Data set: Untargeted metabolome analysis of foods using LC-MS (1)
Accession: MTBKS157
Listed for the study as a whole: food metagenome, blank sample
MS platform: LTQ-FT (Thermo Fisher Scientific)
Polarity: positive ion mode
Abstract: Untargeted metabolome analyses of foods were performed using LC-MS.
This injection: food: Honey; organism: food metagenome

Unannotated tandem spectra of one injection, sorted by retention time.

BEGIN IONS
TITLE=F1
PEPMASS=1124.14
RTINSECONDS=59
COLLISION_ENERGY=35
671.088 100
1017.208 70
END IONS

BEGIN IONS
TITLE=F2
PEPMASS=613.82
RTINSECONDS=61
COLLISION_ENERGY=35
289.408 100
END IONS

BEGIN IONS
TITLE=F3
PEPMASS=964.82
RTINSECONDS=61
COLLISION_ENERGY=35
349.470 34
532.796 100
782.616 18
893.134 36
END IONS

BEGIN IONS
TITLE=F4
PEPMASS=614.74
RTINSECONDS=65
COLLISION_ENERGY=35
261.927 40
278.952 100
554.385 21
END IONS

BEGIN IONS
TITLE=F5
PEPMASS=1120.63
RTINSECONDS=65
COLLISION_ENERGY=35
297.933 100
END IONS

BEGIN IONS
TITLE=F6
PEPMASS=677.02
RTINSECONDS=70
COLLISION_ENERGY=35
307.306 100
END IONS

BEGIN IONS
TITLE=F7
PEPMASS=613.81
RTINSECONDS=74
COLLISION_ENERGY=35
610.482 100
END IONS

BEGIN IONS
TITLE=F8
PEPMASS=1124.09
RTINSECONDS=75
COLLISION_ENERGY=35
416.268 100
END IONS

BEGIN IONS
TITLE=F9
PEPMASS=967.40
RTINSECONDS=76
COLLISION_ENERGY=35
684.646 100
END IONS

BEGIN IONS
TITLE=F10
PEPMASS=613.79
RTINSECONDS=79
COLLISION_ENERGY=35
458.635 100
END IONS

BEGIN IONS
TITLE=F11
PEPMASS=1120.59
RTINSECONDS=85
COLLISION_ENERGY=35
400.853 100
END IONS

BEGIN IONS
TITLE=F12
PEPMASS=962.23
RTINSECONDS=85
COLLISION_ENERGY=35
807.922 100
END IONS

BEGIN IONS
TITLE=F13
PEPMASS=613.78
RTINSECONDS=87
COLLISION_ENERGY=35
499.240 100
END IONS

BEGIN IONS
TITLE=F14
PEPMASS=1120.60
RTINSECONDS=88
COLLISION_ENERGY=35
1064.351 100
END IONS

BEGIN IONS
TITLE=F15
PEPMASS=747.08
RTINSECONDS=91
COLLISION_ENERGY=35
462.729 100
479.147 29
END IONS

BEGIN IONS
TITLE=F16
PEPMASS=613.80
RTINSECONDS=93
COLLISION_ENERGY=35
481.854 100
END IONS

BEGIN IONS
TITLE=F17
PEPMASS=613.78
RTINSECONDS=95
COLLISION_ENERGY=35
160.195 100
427.906 28
587.096 21
END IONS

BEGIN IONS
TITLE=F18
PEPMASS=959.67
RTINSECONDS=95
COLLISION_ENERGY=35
273.291 45
933.312 100
END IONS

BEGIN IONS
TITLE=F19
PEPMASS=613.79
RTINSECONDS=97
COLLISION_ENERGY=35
239.298 100
332.006 19
588.399 26
END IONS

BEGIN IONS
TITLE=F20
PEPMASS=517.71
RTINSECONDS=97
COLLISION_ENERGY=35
276.236 100
304.628 45
END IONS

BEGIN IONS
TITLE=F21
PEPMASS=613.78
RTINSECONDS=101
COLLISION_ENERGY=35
203.482 100
END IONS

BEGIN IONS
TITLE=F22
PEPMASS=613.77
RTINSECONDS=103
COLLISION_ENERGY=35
474.388 31
484.920 100
END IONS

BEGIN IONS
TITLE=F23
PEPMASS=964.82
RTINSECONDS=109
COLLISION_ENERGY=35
479.609 100
785.691 62
END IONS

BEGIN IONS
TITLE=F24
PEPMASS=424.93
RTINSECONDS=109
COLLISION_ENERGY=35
191.484 100
END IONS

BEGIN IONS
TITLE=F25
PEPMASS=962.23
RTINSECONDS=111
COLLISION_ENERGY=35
469.866 100
END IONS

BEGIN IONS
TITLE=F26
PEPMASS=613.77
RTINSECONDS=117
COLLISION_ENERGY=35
350.546 100
567.068 47
END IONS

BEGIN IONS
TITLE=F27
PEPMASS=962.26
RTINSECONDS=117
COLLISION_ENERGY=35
378.181 100
END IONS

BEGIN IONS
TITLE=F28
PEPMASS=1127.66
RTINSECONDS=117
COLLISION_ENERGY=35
912.224 100
END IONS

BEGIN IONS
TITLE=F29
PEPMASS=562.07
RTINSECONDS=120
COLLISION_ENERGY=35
526.128 100
END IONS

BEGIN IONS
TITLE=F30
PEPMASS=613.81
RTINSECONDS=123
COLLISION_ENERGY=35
357.568 100
END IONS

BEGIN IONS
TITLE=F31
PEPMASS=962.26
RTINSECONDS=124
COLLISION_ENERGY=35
317.401 100
872.916 52
END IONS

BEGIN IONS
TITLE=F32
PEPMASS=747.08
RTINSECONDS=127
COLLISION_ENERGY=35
211.251 100
287.921 82
END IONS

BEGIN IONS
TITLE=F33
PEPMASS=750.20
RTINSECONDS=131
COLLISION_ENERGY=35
518.911 100
END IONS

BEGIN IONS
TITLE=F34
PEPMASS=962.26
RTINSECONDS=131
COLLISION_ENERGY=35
271.876 53
670.721 100
END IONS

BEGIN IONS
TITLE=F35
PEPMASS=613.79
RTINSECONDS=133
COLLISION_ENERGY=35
439.417 100
END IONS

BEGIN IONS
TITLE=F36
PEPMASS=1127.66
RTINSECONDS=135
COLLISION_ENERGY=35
387.695 100
488.825 49
END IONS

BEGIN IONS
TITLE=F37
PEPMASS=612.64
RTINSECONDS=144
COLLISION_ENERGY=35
568.297 100
END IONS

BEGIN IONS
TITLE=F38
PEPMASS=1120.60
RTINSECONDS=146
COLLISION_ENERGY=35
441.964 33
517.622 100
630.584 47
839.896 36
949.512 13
1080.477 46
END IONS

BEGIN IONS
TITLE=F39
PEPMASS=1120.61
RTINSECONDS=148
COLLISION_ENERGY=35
376.477 92
910.583 100
1006.886 42
END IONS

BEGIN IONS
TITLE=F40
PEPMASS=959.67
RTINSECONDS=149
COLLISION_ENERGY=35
580.008 69
635.846 100
END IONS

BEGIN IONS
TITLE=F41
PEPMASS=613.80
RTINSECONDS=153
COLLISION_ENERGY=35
235.442 100
END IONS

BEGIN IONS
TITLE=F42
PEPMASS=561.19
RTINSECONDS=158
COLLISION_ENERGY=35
147.867 40
471.702 100
END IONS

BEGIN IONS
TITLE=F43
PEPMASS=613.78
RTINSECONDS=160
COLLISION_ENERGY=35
303.182 100
END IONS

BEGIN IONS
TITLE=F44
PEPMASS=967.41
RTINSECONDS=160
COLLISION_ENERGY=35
284.384 80
410.108 39
676.415 100
END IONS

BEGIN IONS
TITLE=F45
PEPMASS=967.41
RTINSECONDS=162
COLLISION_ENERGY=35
461.330 100
932.296 31
END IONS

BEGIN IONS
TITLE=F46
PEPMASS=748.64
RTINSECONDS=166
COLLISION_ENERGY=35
392.942 100
END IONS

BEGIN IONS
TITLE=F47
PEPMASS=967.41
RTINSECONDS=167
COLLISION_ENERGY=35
391.161 100
END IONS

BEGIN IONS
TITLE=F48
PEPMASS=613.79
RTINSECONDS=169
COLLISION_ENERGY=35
454.526 100
END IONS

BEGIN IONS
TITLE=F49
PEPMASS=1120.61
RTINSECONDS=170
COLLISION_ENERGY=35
802.332 100
END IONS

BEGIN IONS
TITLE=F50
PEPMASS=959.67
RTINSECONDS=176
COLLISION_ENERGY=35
396.479 100
END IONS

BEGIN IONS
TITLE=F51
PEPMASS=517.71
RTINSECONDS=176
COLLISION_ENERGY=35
344.297 100
END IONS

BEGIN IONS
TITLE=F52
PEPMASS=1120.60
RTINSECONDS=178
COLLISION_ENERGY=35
373.890 28
561.996 48
573.114 100
605.123 81
775.536 41
END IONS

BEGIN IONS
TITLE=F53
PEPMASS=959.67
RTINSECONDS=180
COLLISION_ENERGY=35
317.398 100
846.811 51
END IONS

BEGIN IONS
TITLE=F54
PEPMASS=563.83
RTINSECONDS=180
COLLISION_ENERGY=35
309.882 100
END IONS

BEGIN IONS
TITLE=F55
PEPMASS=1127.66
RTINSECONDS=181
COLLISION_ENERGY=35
339.544 100
862.320 55
END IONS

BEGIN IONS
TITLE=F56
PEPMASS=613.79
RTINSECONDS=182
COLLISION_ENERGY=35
280.192 100
END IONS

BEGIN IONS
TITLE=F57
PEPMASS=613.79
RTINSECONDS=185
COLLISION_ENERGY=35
450.040 100
END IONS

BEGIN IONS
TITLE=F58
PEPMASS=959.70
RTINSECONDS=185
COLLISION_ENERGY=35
290.342 34
472.055 69
600.944 46
694.468 69
847.733 100
END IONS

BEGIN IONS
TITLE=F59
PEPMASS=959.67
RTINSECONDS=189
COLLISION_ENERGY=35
273.585 100
323.840 32
651.780 15
END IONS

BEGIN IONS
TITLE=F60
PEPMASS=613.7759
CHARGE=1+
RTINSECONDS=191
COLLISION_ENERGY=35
221.132 100
END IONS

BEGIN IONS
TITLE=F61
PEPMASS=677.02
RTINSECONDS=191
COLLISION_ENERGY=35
439.227 100
END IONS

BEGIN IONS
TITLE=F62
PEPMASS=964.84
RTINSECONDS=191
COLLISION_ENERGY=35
672.383 100
END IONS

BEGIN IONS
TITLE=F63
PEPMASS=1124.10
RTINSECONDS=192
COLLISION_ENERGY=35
1014.021 100
END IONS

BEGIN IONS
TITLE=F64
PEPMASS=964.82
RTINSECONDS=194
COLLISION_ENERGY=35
263.532 100
END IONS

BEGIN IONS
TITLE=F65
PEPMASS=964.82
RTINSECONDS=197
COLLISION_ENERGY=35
807.453 100
END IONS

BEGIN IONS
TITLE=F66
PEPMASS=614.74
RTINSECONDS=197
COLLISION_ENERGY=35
417.100 100
END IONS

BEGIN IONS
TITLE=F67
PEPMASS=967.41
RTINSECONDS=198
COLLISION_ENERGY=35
535.983 100
END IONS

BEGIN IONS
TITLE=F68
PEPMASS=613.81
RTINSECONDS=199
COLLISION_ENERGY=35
312.290 100
END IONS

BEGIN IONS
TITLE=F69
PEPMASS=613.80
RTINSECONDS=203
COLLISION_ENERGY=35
185.404 100
END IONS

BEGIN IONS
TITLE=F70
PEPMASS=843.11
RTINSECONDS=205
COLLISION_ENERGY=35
679.592 100
END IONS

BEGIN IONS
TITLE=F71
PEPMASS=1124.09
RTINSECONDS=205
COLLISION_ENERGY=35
1108.193 100
END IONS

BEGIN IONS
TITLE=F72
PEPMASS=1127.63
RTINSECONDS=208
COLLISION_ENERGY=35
657.346 17
825.680 100
END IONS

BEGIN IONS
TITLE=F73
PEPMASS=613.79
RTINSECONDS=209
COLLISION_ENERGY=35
488.627 100
END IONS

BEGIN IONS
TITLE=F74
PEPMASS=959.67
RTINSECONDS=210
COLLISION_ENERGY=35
521.341 100
538.968 36
END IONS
